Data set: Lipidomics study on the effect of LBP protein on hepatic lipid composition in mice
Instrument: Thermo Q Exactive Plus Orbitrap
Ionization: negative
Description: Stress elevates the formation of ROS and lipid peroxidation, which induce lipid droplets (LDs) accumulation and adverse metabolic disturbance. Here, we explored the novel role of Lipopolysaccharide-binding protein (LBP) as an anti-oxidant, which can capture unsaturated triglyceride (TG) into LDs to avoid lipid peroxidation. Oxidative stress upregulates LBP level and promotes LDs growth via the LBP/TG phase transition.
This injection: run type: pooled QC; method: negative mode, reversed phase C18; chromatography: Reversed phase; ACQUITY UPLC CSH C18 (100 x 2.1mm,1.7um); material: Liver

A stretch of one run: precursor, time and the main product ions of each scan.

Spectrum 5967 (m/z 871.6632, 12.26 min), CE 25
Mass, Intensity
811.6701, 100
168.0423, 11
301.2227, 4
78.9578, 3
112.9843, 3
811.8483, 2

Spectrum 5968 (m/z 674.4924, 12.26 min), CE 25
Mass, Intensity
80.9157, 100
78.9177, 12
596.4473, 3
519.0981, 3
345.3487, 3
336.1555, 3
352.1499, 2

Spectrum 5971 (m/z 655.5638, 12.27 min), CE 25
Mass, Intensity
301.2155, 100
653.1362, 43
98.2695, 40
396.6110, 39
126.2206, 38
368.1210, 37
178.4630, 37
132.3689, 35

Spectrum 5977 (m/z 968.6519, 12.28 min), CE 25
Mass, Intensity
115.9197, 100
158.9747, 72
100.9326, 7
112.9845, 6
99.9246, 6
116.9275, 3
229.2321, 2

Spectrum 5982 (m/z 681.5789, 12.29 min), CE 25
Mass, Intensity
87.0076, 100
301.2214, 68
88.0029, 29
419.4679, 17
383.8218, 17
382.3417, 16
97.8983, 15
91.0433, 14
237.0492, 13

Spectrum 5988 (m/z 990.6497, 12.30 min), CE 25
Mass, Intensity
112.9846, 100
180.9718, 12
174.9558, 4
830.6407, 4
180.0326, 3
301.2403, 3
740.8802, 2
146.9599, 2

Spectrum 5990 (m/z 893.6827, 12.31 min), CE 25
Mass, Intensity
808.6646, 100
646.6111, 99
84.0081, 53
101.0238, 38
833.6843, 27
89.0236, 26
83.0241, 25
113.0240, 25
119.0338, 21
702.4846, 20
215.8210, 18
100.9967, 17

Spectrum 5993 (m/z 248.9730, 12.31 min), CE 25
Mass, Intensity
248.9730, 100
112.9847, 3

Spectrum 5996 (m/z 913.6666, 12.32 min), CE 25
Mass, Intensity
112.9846, 100
785.6540, 20
102.9557, 6
853.6508, 6
301.2372, 4
301.2007, 4
361.3124, 3
867.5919, 3
279.2313, 3
280.2332, 3
128.9585, 2
266.1533, 2

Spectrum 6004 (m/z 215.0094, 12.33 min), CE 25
Mass, Intensity
215.0094, 100
215.1273, 1
214.9601, 1
215.0579, 1
215.0481, 1

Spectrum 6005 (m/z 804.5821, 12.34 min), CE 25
Mass, Intensity
115.9197, 100
158.9747, 73
281.2484, 15
744.5539, 12
100.9325, 9
255.2324, 5
99.9247, 3
116.9277, 3

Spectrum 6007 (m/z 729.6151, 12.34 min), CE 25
Mass, Intensity
84.0080, 100
644.6010, 39
83.0238, 11
388.3586, 7
301.2408, 6
82.9529, 5
614.5904, 4
683.6309, 4
301.2007, 3
281.2464, 3
110.9374, 3
722.0473, 2
237.2219, 2
405.3740, 2

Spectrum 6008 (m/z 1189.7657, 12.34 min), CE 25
Mass, Intensity
152.9950, 100
1189.7661, 60
279.2334, 32
435.2529, 26
78.9579, 24
281.2485, 23
433.2364, 19
697.4808, 18
415.2260, 14
301.2210, 9
699.4987, 7
417.2401, 6
283.2646, 6
171.0053, 5

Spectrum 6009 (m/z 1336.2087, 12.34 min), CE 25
Mass, Intensity
644.5998, 100
301.2210, 7
110.9423, 6
134.0311, 6
103.0146, 6
229.8827, 6
216.9702, 5

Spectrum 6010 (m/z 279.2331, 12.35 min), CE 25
Mass, Intensity
279.2329, 100
109.9742, 2

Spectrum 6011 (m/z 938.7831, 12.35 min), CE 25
Mass, Intensity
236.1049, 100
293.1762, 89
221.1544, 56
301.2109, 10
220.1462, 9
293.2125, 6
112.9847, 5
421.2607, 3
146.8733, 3

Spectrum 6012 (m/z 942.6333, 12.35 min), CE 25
Mass, Intensity
115.9197, 100
158.9746, 70
100.9326, 6
893.6577, 4
176.2185, 3
486.3690, 3
76.9600, 3

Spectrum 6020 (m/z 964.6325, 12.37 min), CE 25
Mass, Intensity
112.9846, 100
180.9727, 13
301.2144, 6
174.9565, 4
804.6087, 2

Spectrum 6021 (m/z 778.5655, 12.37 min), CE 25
Mass, Intensity
115.9196, 100
158.9746, 80
255.2331, 17
100.9325, 10
718.5422, 10
303.2314, 9
778.5750, 6
331.2636, 5
301.2126, 5
116.9276, 3
99.9251, 2

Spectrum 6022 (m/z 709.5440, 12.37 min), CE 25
Mass, Intensity
89.0232, 100
663.6141, 59
113.0236, 30
110.9408, 20
168.0529, 18
516.0493, 17
106.9291, 16
283.2676, 16
281.2475, 16
230.0990, 15

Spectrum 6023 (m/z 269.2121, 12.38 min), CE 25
Mass, Intensity
269.2116, 100
225.2213, 6
144.9156, 3
76.0259, 2

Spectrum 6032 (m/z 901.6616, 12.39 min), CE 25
Mass, Intensity
112.9846, 100
773.6533, 21
301.2269, 8
544.9438, 2

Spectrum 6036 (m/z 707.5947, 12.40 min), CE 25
Mass, Intensity
112.9848, 100
87.0075, 96
301.2107, 60
301.2461, 24
173.1440, 22
88.0028, 22
135.9362, 21
210.2685, 19
388.0272, 18

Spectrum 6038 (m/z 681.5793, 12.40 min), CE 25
Mass, Intensity
301.2274, 100
152.0477, 35
188.1071, 33
296.7039, 31

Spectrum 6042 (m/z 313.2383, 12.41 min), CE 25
Mass, Intensity
75.0076, 100
313.2383, 68
255.2326, 37
269.2106, 15
228.9930, 10
301.2134, 6
280.9108, 6

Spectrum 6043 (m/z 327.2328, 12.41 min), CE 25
Mass, Intensity
301.2231, 100
283.2427, 77
75.0075, 37
270.0833, 19

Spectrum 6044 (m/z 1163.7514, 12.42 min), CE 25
Mass, Intensity
152.9949, 100
1163.7427, 64
255.2329, 26
409.2383, 17
279.2326, 17
433.2340, 15
78.9579, 14
391.2270, 13
281.2482, 12
673.4736, 9
1095.4974, 8
96.0495, 7
168.0719, 7

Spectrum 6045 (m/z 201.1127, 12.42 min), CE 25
Mass, Intensity
201.1125, 100
139.1116, 29
183.1026, 15
158.8928, 11
157.0863, 11
139.0759, 9
112.9390, 4
97.0285, 4
180.9029, 4
83.0488, 4

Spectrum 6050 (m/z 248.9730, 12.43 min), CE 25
Mass, Intensity
248.9730, 100
112.9846, 3

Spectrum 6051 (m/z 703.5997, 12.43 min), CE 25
Mass, Intensity
84.0080, 100
618.5824, 50
83.0240, 16
301.2470, 14
301.2075, 12
364.3614, 10
334.0064, 9
506.9886, 7
80.0131, 6

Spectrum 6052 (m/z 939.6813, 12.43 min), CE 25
Mass, Intensity
112.9846, 100
811.6701, 24
236.1046, 11
293.1761, 7
221.1536, 6
301.2128, 4
237.1094, 3
294.1806, 3
319.9460, 2
381.7933, 2

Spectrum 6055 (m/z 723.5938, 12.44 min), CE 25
Mass, Intensity
457.3322, 100
723.5981, 53
301.2080, 11
283.2647, 10
303.2339, 5
406.4128, 3
91.0237, 3
120.9627, 3
696.3888, 3
695.9351, 3

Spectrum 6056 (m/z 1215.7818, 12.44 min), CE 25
Mass, Intensity
152.9949, 100
1215.7806, 68
279.2322, 25
78.9578, 20
415.2254, 16
433.2335, 16
171.0047, 9
697.4725, 9
197.2041, 8
301.2149, 8
100.0114, 7

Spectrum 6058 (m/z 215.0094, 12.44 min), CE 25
Mass, Intensity
215.0093, 100
215.1272, 1
215.0586, 1
214.9703, 1
214.9612, 1
215.0483, 1

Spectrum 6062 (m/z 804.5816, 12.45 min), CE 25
Mass, Intensity
115.9197, 100
158.9746, 77
281.2485, 35
744.5514, 32
255.2332, 13
100.9327, 7
280.2367, 4
279.2332, 4
301.2177, 4
99.9250, 3
116.9275, 3

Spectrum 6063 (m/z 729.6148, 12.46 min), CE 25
Mass, Intensity
84.0079, 100
644.5988, 39
83.0238, 13
82.9529, 6
592.5905, 5
136.1629, 5

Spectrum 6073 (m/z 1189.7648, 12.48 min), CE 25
Mass, Intensity
152.9949, 100
1189.7667, 68
279.2329, 33
78.9578, 21
433.2375, 20
435.2511, 19
281.2482, 19
697.4834, 16
699.5004, 13
415.2254, 12
283.2638, 11
419.2586, 6
171.0058, 6
437.2683, 6

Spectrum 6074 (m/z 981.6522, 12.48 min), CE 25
Mass, Intensity
112.9846, 100
785.6550, 22
180.9720, 12
301.2228, 4

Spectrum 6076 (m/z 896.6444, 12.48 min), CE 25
Mass, Intensity
112.9846, 100
331.2626, 11
836.6440, 10
301.2240, 9
513.2971, 6

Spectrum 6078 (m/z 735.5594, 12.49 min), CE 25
Mass, Intensity
89.0235, 100
301.2193, 15
110.9480, 14
113.0242, 13
735.5598, 13
723.0265, 13
141.0662, 11

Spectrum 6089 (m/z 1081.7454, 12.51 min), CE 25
Mass, Intensity
281.2486, 100
279.2328, 94
1081.7555, 64
327.2330, 43
283.2426, 11
591.6625, 5
405.3026, 5
372.7342, 4

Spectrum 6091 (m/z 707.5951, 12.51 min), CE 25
Mass, Intensity
301.2072, 100
87.0077, 86
112.9844, 59
301.2407, 58
630.7024, 49
470.4913, 48
512.1379, 48
391.4542, 44

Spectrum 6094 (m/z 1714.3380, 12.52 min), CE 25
Mass, Intensity
112.9846, 100
785.6553, 36
786.6582, 35
301.2288, 5
78.9578, 2

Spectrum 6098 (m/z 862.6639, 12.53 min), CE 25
Mass, Intensity
785.6556, 100
862.6674, 34
802.6673, 20
812.6820, 9
301.2259, 8
739.9707, 8
391.9051, 8
286.0073, 8
425.4496, 8
130.0448, 8
77.0105, 7
135.0322, 7
219.0293, 7
197.0063, 7

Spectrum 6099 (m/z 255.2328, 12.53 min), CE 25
Mass, Intensity
255.2324, 100
213.0949, 2

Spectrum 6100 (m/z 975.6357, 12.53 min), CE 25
Mass, Intensity
174.9554, 100
146.9604, 27
144.9156, 2
481.9580, 2

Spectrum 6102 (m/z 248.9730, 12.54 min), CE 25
Mass, Intensity
248.9730, 100
249.0350, 1
249.1497, 1

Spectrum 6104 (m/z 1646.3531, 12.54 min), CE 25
Mass, Intensity
785.6547, 100
786.6578, 95
168.0425, 7
78.9579, 5
87.4055, 3
87.2940, 3
845.6732, 3

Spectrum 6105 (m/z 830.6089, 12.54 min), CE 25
Mass, Intensity
327.2329, 100
830.6084, 55
279.2326, 49
283.2380, 33
520.3776, 30
770.5706, 28
784.6639, 10
502.3698, 9
229.1952, 6
622.6083, 6
283.2716, 5
281.2494, 4
301.2178, 4
140.0106, 4

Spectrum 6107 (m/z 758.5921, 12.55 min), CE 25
Mass, Intensity
112.9846, 100
301.2225, 9
284.2691, 5
283.2637, 5
139.0061, 3
150.1081, 3
121.0628, 2

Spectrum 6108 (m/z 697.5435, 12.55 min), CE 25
Mass, Intensity
651.6116, 100
229.2276, 63
438.9242, 47
269.2508, 42
237.2414, 42
400.9369, 42

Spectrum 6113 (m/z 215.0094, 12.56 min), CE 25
Mass, Intensity
215.0093, 100
215.1282, 1
215.0579, 1
214.9606, 1
215.0483, 1

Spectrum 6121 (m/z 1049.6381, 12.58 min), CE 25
Mass, Intensity
112.9846, 100
180.9722, 11
248.9603, 10
301.2308, 10
785.6541, 3
346.9259, 3
547.3996, 2
97.8964, 2
235.9045, 2

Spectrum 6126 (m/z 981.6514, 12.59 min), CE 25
Mass, Intensity
112.9846, 100
785.6566, 21
180.9724, 12

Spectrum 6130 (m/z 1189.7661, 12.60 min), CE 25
Mass, Intensity
152.9950, 100
1189.7638, 61
279.2330, 30
433.2362, 26
78.9578, 22
281.2480, 17
435.2507, 17
699.5006, 13
283.2646, 13
697.4758, 13
415.2245, 11
419.2569, 7
417.2392, 6
171.0063, 5

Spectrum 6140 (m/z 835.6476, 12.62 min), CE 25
Mass, Intensity
785.6546, 100
168.0428, 8
283.2644, 5
775.6649, 5
748.4981, 4
152.9950, 3
301.2320, 3
78.9577, 3
303.2347, 2
419.2585, 2

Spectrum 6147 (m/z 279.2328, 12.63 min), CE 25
Mass, Intensity
279.2326, 100
279.1616, 6
279.1252, 4
279.2033, 2

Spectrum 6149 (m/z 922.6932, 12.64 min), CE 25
Mass, Intensity
303.2325, 100
862.6713, 70
112.9846, 26
576.4407, 15
259.2441, 9
228.9969, 7
301.2215, 5
303.2710, 5
732.6448, 5
693.1019, 4
777.7912, 4
411.1551, 4
534.4229, 4

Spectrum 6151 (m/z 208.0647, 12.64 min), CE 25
Mass, Intensity
208.0643, 100
164.1078, 3
110.9505, 2
91.8594, 2

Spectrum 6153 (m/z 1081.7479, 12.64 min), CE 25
Mass, Intensity
279.2332, 100
1081.7567, 90
281.2499, 76
327.2330, 69
303.2330, 66
301.2251, 59
283.2428, 38
305.2488, 18
855.3424, 17
144.9077, 17
524.1625, 16
89.8877, 15

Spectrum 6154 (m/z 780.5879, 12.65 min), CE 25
Mass, Intensity
305.2488, 100
115.9196, 63
158.9743, 48
112.9846, 40
780.5845, 35
301.2079, 30
303.2330, 29
100.9328, 12
255.2355, 12
719.3100, 9
76.9556, 9
144.9067, 9
90.0854, 8

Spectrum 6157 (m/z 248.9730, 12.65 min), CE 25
Mass, Intensity
248.9729, 100
112.9846, 4
154.9729, 1

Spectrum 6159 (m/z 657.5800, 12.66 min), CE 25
Mass, Intensity
301.2303, 100
251.6794, 41
138.9543, 39
564.1836, 38
128.3564, 34

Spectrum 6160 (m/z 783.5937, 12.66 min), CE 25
Mass, Intensity
277.1226, 100
146.0814, 11
477.4690, 8
217.1183, 6
301.2433, 6
301.2025, 6
140.0110, 5
737.5892, 4
259.1126, 3
762.9711, 3
197.2256, 3
130.0320, 3
161.0800, 3

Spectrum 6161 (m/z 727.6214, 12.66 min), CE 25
Mass, Intensity
718.6611, 100
681.6151, 99
676.9603, 95
506.2041, 91
613.2873, 90
109.0786, 77
110.9409, 77

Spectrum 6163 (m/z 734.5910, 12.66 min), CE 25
Mass, Intensity
112.9844, 100
139.0060, 25
89.0231, 13
698.6214, 10
253.7333, 9
405.2712, 9
309.9436, 8
214.9804, 8
174.9139, 8
301.2312, 8
184.9815, 8
255.0620, 7

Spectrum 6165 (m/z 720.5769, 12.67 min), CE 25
Mass, Intensity
112.9845, 100
301.2324, 19
311.0986, 13
402.3370, 12
249.2217, 12
295.7286, 11
176.1165, 11
349.0901, 11

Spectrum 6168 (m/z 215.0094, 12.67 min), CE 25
Mass, Intensity
215.0092, 100
215.1275, 1
215.0578, 1
214.9596, 1
215.0484, 1

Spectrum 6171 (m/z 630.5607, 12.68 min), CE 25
Mass, Intensity
301.2267, 100
197.2359, 36
82.9874, 32
110.8535, 29

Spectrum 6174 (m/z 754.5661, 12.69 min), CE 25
Mass, Intensity
115.9198, 100
89.0232, 85
158.9746, 76
301.2156, 21
100.9322, 12
75.8877, 7
185.0232, 7

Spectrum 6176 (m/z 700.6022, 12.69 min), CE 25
Mass, Intensity
700.6033, 100
664.6266, 45
301.2222, 22
80.9154, 9
77.9650, 8
421.4928, 8

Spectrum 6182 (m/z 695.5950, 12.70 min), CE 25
Mass, Intensity
301.2096, 100
649.6276, 73
435.2206, 36
177.1841, 32
87.9157, 32
109.8678, 31
115.9481, 30

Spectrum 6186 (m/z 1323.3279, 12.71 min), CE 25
Mass, Intensity
165.0400, 100
223.0276, 89
91.0209, 49
301.2056, 26
149.0085, 25
224.0277, 15
166.0403, 14
93.0001, 11
239.0603, 11
302.7610, 10

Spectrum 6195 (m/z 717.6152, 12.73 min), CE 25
Mass, Intensity
84.0079, 100
632.6002, 54
83.0241, 19
301.2059, 10
301.2378, 6
281.2469, 6
82.9530, 5
112.9983, 5

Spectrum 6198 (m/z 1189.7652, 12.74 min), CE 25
Mass, Intensity
152.9950, 100
1189.7639, 70
279.2336, 32
433.2355, 28
78.9579, 24
699.4942, 16
435.2499, 16
281.2486, 15
697.4788, 15
283.2645, 13
415.2246, 12
419.2585, 9
301.2362, 6
301.2005, 6

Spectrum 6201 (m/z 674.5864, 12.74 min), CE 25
Mass, Intensity
674.5887, 100
301.2082, 63
638.6064, 51
301.2447, 47
110.9494, 28
111.9304, 26
310.0663, 26
246.1129, 26
113.8993, 25
103.9117, 23

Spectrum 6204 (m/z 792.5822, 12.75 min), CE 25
Mass, Intensity
115.9197, 100
158.9746, 79
100.9325, 9
99.9245, 3
116.9273, 2

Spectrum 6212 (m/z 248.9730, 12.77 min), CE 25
Mass, Intensity
248.9729, 100
112.9846, 5

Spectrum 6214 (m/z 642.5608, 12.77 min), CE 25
Mass, Intensity
301.2259, 100
642.5612, 39
188.3833, 34
292.8894, 33
87.6674, 28
241.6388, 28
117.7730, 27

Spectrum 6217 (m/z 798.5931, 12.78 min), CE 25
Mass, Intensity
115.9197, 100
158.9746, 78
730.5738, 16
255.2331, 16
100.9328, 11
301.2443, 8
283.2617, 8
301.2064, 7
537.5761, 6
197.2450, 5
110.9518, 5
279.2329, 5
339.3316, 5
99.9246, 4

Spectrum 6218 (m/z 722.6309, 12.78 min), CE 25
Mass, Intensity
89.0233, 100
112.9846, 73
301.2320, 12
303.2335, 12
113.9881, 8
87.0081, 8
80.8799, 5
88.0031, 5
136.0638, 5
182.9522, 4
110.9487, 4
139.1823, 4
77.0586, 4
88.9384, 4

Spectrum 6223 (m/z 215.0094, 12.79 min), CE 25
Mass, Intensity
215.0093, 100
215.1276, 1
215.0582, 1
214.9606, 1
215.0484, 1

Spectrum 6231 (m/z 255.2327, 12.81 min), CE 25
Mass, Intensity
255.2325, 100
186.9288, 8

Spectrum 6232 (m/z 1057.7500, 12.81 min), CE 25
Mass, Intensity
303.2322, 100
281.2484, 83
279.2331, 75
1057.7513, 59
174.9586, 9
110.9341, 7
303.2706, 7
460.0576, 6
941.0306, 6

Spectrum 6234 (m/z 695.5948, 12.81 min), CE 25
Mass, Intensity
87.0075, 100
301.2318, 42
88.0027, 33
649.6205, 24
407.3723, 20
143.1586, 14
670.6341, 13

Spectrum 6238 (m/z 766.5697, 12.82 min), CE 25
Mass, Intensity
115.9197, 100
158.9746, 81
303.2328, 49
283.2639, 20
100.9323, 8
480.3061, 4
259.2428, 3
99.9249, 3

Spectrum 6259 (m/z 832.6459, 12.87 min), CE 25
Mass, Intensity
832.6429, 100
772.6447, 90
303.2332, 37
796.6649, 21
281.2480, 21
168.0419, 9
634.6138, 9
283.2648, 8
301.2078, 7
279.2338, 6
546.3864, 5
357.2805, 4
329.2475, 4
327.2352, 4

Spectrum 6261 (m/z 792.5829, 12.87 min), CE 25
Mass, Intensity
115.9197, 100
158.9747, 91
329.2482, 11
301.2306, 11
100.9322, 9
283.2654, 8
122.1362, 5
303.2339, 5
255.2331, 4
257.3081, 4

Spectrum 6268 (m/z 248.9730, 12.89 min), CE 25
Mass, Intensity
248.9730, 100
112.9847, 3

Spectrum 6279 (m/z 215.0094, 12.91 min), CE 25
Mass, Intensity
215.0092, 100
215.1281, 1
215.0583, 1
214.9607, 1
214.9704, 1

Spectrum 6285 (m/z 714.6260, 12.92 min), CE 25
Mass, Intensity
668.6198, 100
80.9156, 37
279.2320, 21
255.2329, 8
301.2089, 7
369.3383, 7
78.9177, 5
301.2498, 4
424.3829, 4
353.3457, 3
668.4874, 3
168.0656, 2
259.3000, 2
283.9554, 2
